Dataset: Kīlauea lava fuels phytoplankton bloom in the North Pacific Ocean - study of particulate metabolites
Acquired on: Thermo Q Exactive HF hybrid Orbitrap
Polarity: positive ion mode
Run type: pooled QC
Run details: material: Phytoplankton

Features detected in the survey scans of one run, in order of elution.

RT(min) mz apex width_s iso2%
4.28 185.1173 4.8e4 16 -
4.29 185.0234 2.8e5 444 -
4.29 210.1064 3.9e4 2 -
4.29 111.0206 6.1e5 2 -
4.29 156.9906 2.6e5 3 -
4.29 222.5722 7.3e4 3 -
4.29 340.0720 5.6e4 13 -
4.30 169.0088 6.1e4 45 -
4.30 90.5074 3.9e4 26 -
4.30 160.0304 9.2e4 21 -
4.30 108.0578 8.2e4 322 -
4.30 171.1015 6.2e4 5 -
4.30 131.9619 4.1e4 5 -
4.31 146.9659 4.5e4 4 -
4.32 222.5738 8.7e4 3 -
4.32 504.2653 7.2e4 3 -
4.32 158.9978 6.7e4 5 -
4.32 145.4341 5.9e4 3 -
4.32 191.9780 5.9e4 6 -
4.32 146.9949 4.9e4 5 -
4.32 123.0456 3.9e4 4 -
4.32 120.0238 7.2e5 20 -
4.32 130.0081 6.5e5 439 -
4.32 145.9792 3.5e5 4 -
4.32 156.9907 2.9e5 3 -
4.32 147.9773 2.0e5 4 -
4.33 195.0878 1.6e5 441 -
4.33 184.0030 1.3e5 470 -
4.33 189.9798 1.1e5 15 -
4.33 245.9155 4.1e4 159 -
4.33 216.0963 1.4e5 11 -
4.33 99.0141 7.3e4 4 -
4.33 111.5380 4.0e4 7 -
4.34 222.1125 1.6e5 398 -
4.34 157.0859 6.9e4 5 -
4.34 171.1013 5.2e4 3 -
4.34 230.0846 4.0e4 20 -
4.34 144.8902 9.9e4 3 -
4.34 145.0733 6.5e4 3 -
4.34 113.0170 5.8e4 4 -
4.34 213.9247 5.1e4 2 -
4.34 146.8864 4.4e4 2 -
4.34 198.0010 4.1e4 154 -
4.35 188.5634 1.8e5 3 -
4.35 113.1077 5.3e4 166 -
4.36 127.9669 4.5e4 160 -
4.36 260.0014 2.1e5 345 -
4.36 99.0139 6.0e4 2 -
4.37 111.0206 6.5e5 7 -
4.37 156.9907 2.7e5 4 -
4.39 171.1015 5.2e4 2 -
4.39 188.5634 2.0e5 4 -
4.39 233.9667 5.7e4 78 -
4.40 157.0859 6.3e4 4 -
4.40 123.0457 4.4e4 3 -
4.41 171.1016 5.3e4 10 -
4.43 99.0141 5.5e4 2 -
4.44 549.3637 6.6e4 2 -
4.45 303.1641 1.8e5 2 -
4.45 589.3563 1.4e5 2 -
4.45 276.1231 5.2e4 3 -
4.45 612.4320 4.7e4 2 -
4.45 94.5462 1.6e5 6 -
4.45 311.1502 5.2e4 2 -
4.45 123.0455 4.9e4 3 -
4.46 462.2731 8.8e4 2 -
4.46 99.0142 7.0e4 3 -
4.47 188.5634 1.8e5 10 -
4.47 294.1547 4.9e4 3 -
4.48 157.0859 6.1e4 2 -
4.48 322.1862 5.4e4 3 -
4.48 170.4693 4.8e4 9 -
4.48 214.0640 4.1e4 23 -
4.49 283.1653 4.2e4 7 -
4.50 280.1756 5.8e4 3 -
4.50 520.3333 9.6e5 3 6
4.50 216.0955 9.2e4 9 -
4.50 503.3065 6.9e4 3 -
4.50 525.2885 5.3e4 2 -
4.50 162.9982 4.7e4 31 -
4.50 102.0275 3.9e4 9 -
4.52 156.9907 2.6e5 9 -
4.52 111.5380 4.2e4 4 -
4.53 111.0206 6.1e5 4 -
4.53 157.0859 5.8e4 4 -
4.53 123.0456 4.8e4 3 -
4.54 120.0238 5.7e5 6 -
4.54 185.1171 4.2e4 5 -
4.55 249.1536 1.8e5 3 -
4.55 232.1271 6.6e4 3 -
4.57 111.0206 6.5e5 7 -
4.57 99.0139 5.6e4 2 -
4.57 534.3125 1.2e5 2 -
4.57 207.9854 4.0e4 165 -
4.58 111.5222 6.6e4 14 -
4.58 123.0457 5.9e4 4 -
4.60 157.0859 5.6e4 3 -
4.60 340.2596 5.0e4 3 -
4.61 111.5379 4.1e4 5 -
4.62 156.9906 2.7e5 4 -
4.62 381.1375 7.6e4 3 -
4.62 99.0141 6.2e4 3 -
4.63 120.0238 5.2e5 54 -
4.63 216.0951 9.1e4 16 -
4.64 123.0455 4.9e4 2 -
4.66 548.2919 6.2e4 3 -
4.67 157.0859 6.5e4 5 -
4.67 176.9916 5.6e4 153 -
4.67 185.1172 4.4e4 7 -
4.68 111.0206 6.0e5 5 -
4.68 94.5459 1.3e5 2 -
4.68 123.0456 5.9e4 4 -
4.68 281.2223 3.8e4 2 -
4.70 193.1021 5.9e4 3 -
4.72 123.0457 5.5e4 3 -
4.73 185.1172 4.5e4 8 -
4.75 111.0206 5.9e5 1 -
4.75 197.1174 1.1e5 5 -
4.75 172.9961 3.9e4 5 -
4.75 179.1067 3.8e4 17 -
4.76 156.9906 2.3e5 2 -
4.76 171.1016 4.8e4 12 -
4.77 111.0206 5.8e5 2 -
4.77 157.0859 5.8e4 3 -
4.77 506.2997 1.1e5 2 -
4.77 99.0140 4.3e4 4 -
4.78 539.3797 1.5e5 2 -
4.78 564.3596 4.9e5 3 -
4.78 94.5460 1.3e5 7 -
4.78 547.3329 4.3e4 2 -
4.79 199.1329 4.8e4 4 -
4.79 266.8842 3.8e4 40 -
4.80 156.9907 2.6e5 4 -
4.80 166.0802 2.0e5 3 -
4.81 157.0858 5.0e4 1 -
4.81 229.1639 9.0e4 5 -
4.81 102.0276 4.0e4 7 -
4.82 95.0497 7.8e5 4 -
4.82 111.0206 6.0e5 2 -
4.82 111.5218 4.7e4 3 -
4.83 157.0860 6.0e4 10 -
4.84 94.5465 1.2e5 8 -
4.85 156.9907 2.6e5 8 -
4.86 111.5379 4.1e4 3 -
4.86 578.3386 8.5e4 3 -
4.87 95.0497 7.5e5 3 -
4.87 188.5635 1.5e5 19 -
4.88 222.5736 5.5e4 18 -
4.89 597.4214 3.9e5 2 8
4.90 123.0457 6.4e4 4 -
4.90 318.1876 5.7e4 2 -
4.91 216.0963 8.0e4 39 -
4.91 102.0410 5.0e4 19 -
4.92 134.0900 1.6e5 1 -
4.92 548.2721 2.0e5 3 -
4.92 99.0141 5.7e4 4 -
4.92 279.2068 5.6e4 2 -
4.93 212.1646 9.1e4 3 -
4.94 307.0848 6.7e4 4 -
4.94 151.5579 1.2e5 3 -
4.94 172.0713 9.7e4 3 -
4.94 185.1171 4.1e4 10 -
4.95 111.0206 6.3e5 3 -
4.95 342.1288 1.2e5 4 -
4.95 266.0612 6.2e4 3 -
4.95 390.0336 6.0e4 4 -
4.95 226.1599 4.2e4 4 -
4.95 380.0250 3.9e4 4 -
4.95 182.1083 9.3e5 3 -
4.95 160.0600 1.3e5 4 -
4.95 222.5755 5.3e4 3 -
4.95 99.0139 5.1e4 4 -
4.96 133.0841 8.2e5 4 -
4.96 151.0547 8.0e5 4 -
4.96 306.0811 5.1e5 4 -
4.96 265.0545 3.8e5 4 -
4.96 301.1022 2.4e5 3 -
4.96 317.0746 1.3e5 4 -
4.96 122.0890 1.0e5 4 -
4.96 292.0921 9.3e4 4 -
4.96 277.0558 7.1e4 4 -
4.96 198.1286 7.0e4 4 -
4.96 132.0778 5.3e4 4 -
4.96 281.0269 5.3e4 3 -
4.96 283.0650 5.3e4 3 -
4.96 328.0630 5.1e4 4 -
4.96 310.1028 4.8e4 4 -
4.96 280.0747 4.4e4 4 -
4.96 159.0409 4.2e4 3 -
4.96 300.0958 4.0e4 4 -
4.97 171.5679 7.7e5 4 -
4.97 180.0958 6.8e5 4 -
4.97 296.0523 1.9e5 4 32
4.97 151.0915 1.7e5 4 -
4.97 163.5792 8.7e4 3 -
4.97 333.1188 7.8e4 4 -
4.97 440.1705 6.6e4 3 -
4.97 150.5516 5.8e4 4 -
4.97 111.5222 5.7e4 11 -
4.97 358.0430 5.1e4 4 -
4.97 143.0660 4.6e4 3 -
4.97 399.1439 4.2e4 2 -
4.97 171.0648 5.8e4 4 -
4.97 152.0711 4.2e4 4 -
4.98 156.9907 2.5e5 2 -
4.98 102.0274 4.0e4 2 -
4.99 149.0234 4.3e5 76 -
4.99 99.0140 5.0e4 4 -
5.00 595.4058 1.1e5 2 -
5.00 95.0496 6.5e5 4 -
5.00 123.0458 7.1e4 4 -
5.01 157.0859 5.7e4 2 -
5.01 111.0920 4.1e4 83 -
5.01 608.3857 2.4e5 3 -
5.01 313.1546 6.1e4 3 -
5.03 550.3259 9.1e4 2 -
5.03 171.1016 5.0e4 12 -
5.03 111.5380 4.8e4 5 -
5.05 111.0206 6.6e5 6 -
5.05 156.9907 2.8e5 4 -
5.06 222.5737 5.5e4 13 -
5.06 99.0141 5.1e4 7 -
5.06 309.2272 4.4e4 6 -
5.07 111.0206 7.0e5 3 -
5.07 157.0860 5.5e4 6 -
5.07 185.1171 3.9e4 4 -
5.08 95.0496 6.6e5 4 -
5.08 188.5635 1.7e5 11 -
5.08 111.5378 4.2e4 6 -
5.09 622.3649 7.7e4 2 -
5.09 123.0457 7.6e4 2 -
5.09 156.9907 2.8e5 2 -
5.10 94.5461 1.4e5 24 -
5.11 95.0497 6.5e5 8 -
5.12 123.0458 7.0e4 2 -
5.12 222.5755 4.7e4 4 -
5.13 245.1385 1.3e5 3 -
5.13 280.1755 4.1e4 2 -
5.14 227.1278 7.0e4 3 -
5.14 285.1309 4.2e4 2 -
5.15 102.0274 4.5e4 4 -
5.15 195.0814 2.0e5 5 -
5.15 175.5730 5.6e4 3 -
5.15 284.0581 4.7e4 3 -
5.15 211.0961 4.6e4 19 -
5.15 206.1388 4.1e4 2 -
5.16 268.0857 1.0e5 3 -
5.16 171.1016 8.1e4 7 -
5.16 155.0597 7.7e4 3 -
5.16 189.1122 7.5e4 2 -
5.16 221.0598 5.9e4 3 -
5.16 99.0141 4.7e4 6 -
5.16 309.1123 1.1e5 3 -
5.16 119.0857 3.8e4 6 -
5.18 102.0424 4.0e4 24 -
5.19 123.0458 8.3e4 5 -
5.20 111.5379 4.5e4 3 -
5.20 652.4119 9.5e4 3 -
5.20 335.2227 5.9e4 2 -
5.20 326.7095 5.2e4 2 -
5.23 551.3794 3.9e4 1 -
5.24 594.3520 8.7e4 2 -
5.24 102.0421 5.6e4 8 -
5.24 111.0206 5.8e5 1 -
5.24 156.9907 2.5e5 10 -
5.24 111.5222 5.2e4 10 -
5.25 123.0458 9.2e4 4 -
5.25 102.0275 5.0e4 5 -
5.25 99.0140 4.4e4 2 -
5.26 95.0497 6.4e5 8 -
5.27 111.0206 5.8e5 1 -
5.29 123.0458 8.5e4 2 -
5.29 666.3911 4.1e4 2 -
5.29 111.0206 6.1e5 3 -
5.29 418.1765 7.3e4 5 -
5.30 188.5635 1.6e5 13 -
5.30 99.0140 5.1e4 1 -
5.31 202.1438 1.1e5 3 -
5.31 171.1015 4.1e4 5 -
5.32 188.5635 1.6e5 9 -
5.32 184.1333 1.4e5 3 -
5.32 123.0458 6.2e4 1 -
5.32 111.5380 4.6e4 8 -
5.34 288.9389 6.9e4 165 -
5.34 99.0141 5.3e4 3 -
5.34 603.4107 4.5e4 2 -
5.35 149.0598 3.3e5 3 -
5.35 233.0785 1.6e5 3 -
5.35 211.0966 1.1e5 4 -
5.36 216.0962 7.3e4 9 -
5.36 105.0339 6.6e4 3 -
5.36 357.2357 7.2e4 3 -
5.37 348.7224 4.1e4 3 -
5.37 185.1167 3.9e4 2 -
5.38 95.0497 5.9e5 3 -
5.38 156.9907 2.7e5 5 -
5.38 171.1015 4.7e4 12 -
5.39 102.0275 4.9e4 9 -
5.41 119.0858 3.9e4 13 -
5.41 123.0458 9.5e4 6 -
5.41 317.1497 4.7e4 4 -
5.41 638.3781 4.1e4 2 -
5.42 151.0915 1.1e5 4 -
5.42 463.2297 5.7e4 3 -
5.42 276.9334 4.1e4 181 -
5.43 99.0141 4.5e4 2 -
5.44 111.0206 6.5e5 8 -
5.44 147.0663 5.1e4 3 -
5.44 364.2255 4.9e4 2 -
5.45 99.0140 4.7e4 3 -
5.45 111.5380 3.8e4 9 -
5.46 316.1756 2.1e5 3 -
5.46 123.0458 1.0e5 5 -
5.46 281.1748 1.0e5 3 -
5.46 222.5742 5.5e4 7 -
5.46 191.1642 4.7e4 4 -
5.47 344.2069 1.2e5 3 -
5.47 169.0088 7.6e4 82 -
5.47 188.5634 1.5e5 2 -
5.49 299.1618 6.0e4 4 -
5.50 188.5634 1.5e5 4 -
5.50 111.0206 7.0e5 4 -
5.50 157.0859 4.8e4 3 -
5.51 123.0458 9.5e4 2 -
5.51 102.0413 5.8e4 11 -
5.52 111.5375 3.9e4 5 -
5.52 379.2488 5.9e4 3 -
5.54 222.5747 5.3e4 4 -
5.55 95.0496 5.3e5 5 -
5.55 585.4003 1.5e5 2 -
5.55 330.1874 4.0e4 1 -
5.57 111.0206 8.2e5 4 -
5.57 156.9907 3.6e5 10 -
5.57 102.0275 4.8e4 8 -
5.57 213.1487 3.9e4 6 -
5.58 148.1058 6.5e4 4 -
5.58 222.5741 5.8e4 7 -
5.58 147.0996 4.0e4 3 -
5.58 193.1275 7.7e4 3 -
5.59 188.5634 1.7e5 6 -
5.59 216.0964 7.3e4 43 -
5.60 123.0458 9.3e4 5 -
5.60 386.2386 7.3e4 2 -
5.60 99.0141 5.7e4 10 -
5.60 111.5379 5.4e4 5 -
5.62 339.1581 8.5e4 3 -
5.64 95.0496 5.4e5 10 -
5.64 182.1540 4.4e4 2 -
5.64 111.0206 7.6e5 3 -
5.66 102.0275 5.9e4 10 -
5.66 171.1015 4.7e4 19 -
5.66 401.2621 4.4e4 3 -
5.67 249.0952 1.4e5 3 -
5.67 243.0877 4.5e4 3 -
5.69 197.0201 4.7e4 14 -
5.69 255.2180 1.1e5 3 -
5.69 839.5363 6.2e4 3 -
5.69 453.3437 5.0e4 2 -
5.69 98.0969 4.1e4 272 -
5.70 188.5635 1.7e5 15 -
5.71 94.5461 1.1e5 4 -
5.71 157.0859 5.6e4 13 -
5.72 169.0171 5.3e4 245 -
5.73 299.2204 4.1e4 2 -
5.73 408.2518 5.2e4 2 -
5.74 185.9647 1.7e5 6 -
5.74 141.9835 1.4e5 6 -
5.74 111.5222 1.1e5 27 -
5.74 113.0170 9.5e4 6 -
5.74 99.0141 8.8e4 8 -
5.74 226.9912 6.5e4 6 -
5.74 302.9143 6.4e4 45 -
5.74 254.9862 6.0e4 6 -
5.74 168.9987 4.5e4 11 -
5.74 112.5196 4.3e4 4 -
5.76 197.0200 5.0e4 5 -
5.78 292.7227 6.5e4 2 -
5.78 123.0458 1.1e5 11 -
5.78 229.1436 4.9e4 2 -
5.79 117.0281 5.6e4 12 -
5.79 203.9308 4.5e4 9 -
5.79 244.9574 1.5e5 6 -
5.79 94.5460 1.4e5 14 -
5.79 246.9545 1.0e5 5 -
5.79 181.9883 8.5e4 14 -
5.79 312.9431 7.5e4 25 -
5.79 111.5194 5.1e4 12 -
5.79 171.9594 4.2e4 14 -
5.79 187.9617 4.2e4 5 -
5.79 205.9279 4.0e4 5 -
5.80 156.9907 5.8e5 13 -
5.80 95.0496 4.9e5 2 -
5.80 99.0142 8.3e4 6 -
5.80 196.5498 7.4e4 8 -
5.80 222.5740 6.1e4 4 -
5.80 173.9568 4.2e4 15 -
5.80 114.9663 4.0e4 39 -
5.80 102.0410 6.6e4 12 -
5.80 222.5757 5.4e4 6 -
5.80 110.0289 3.9e4 7 -
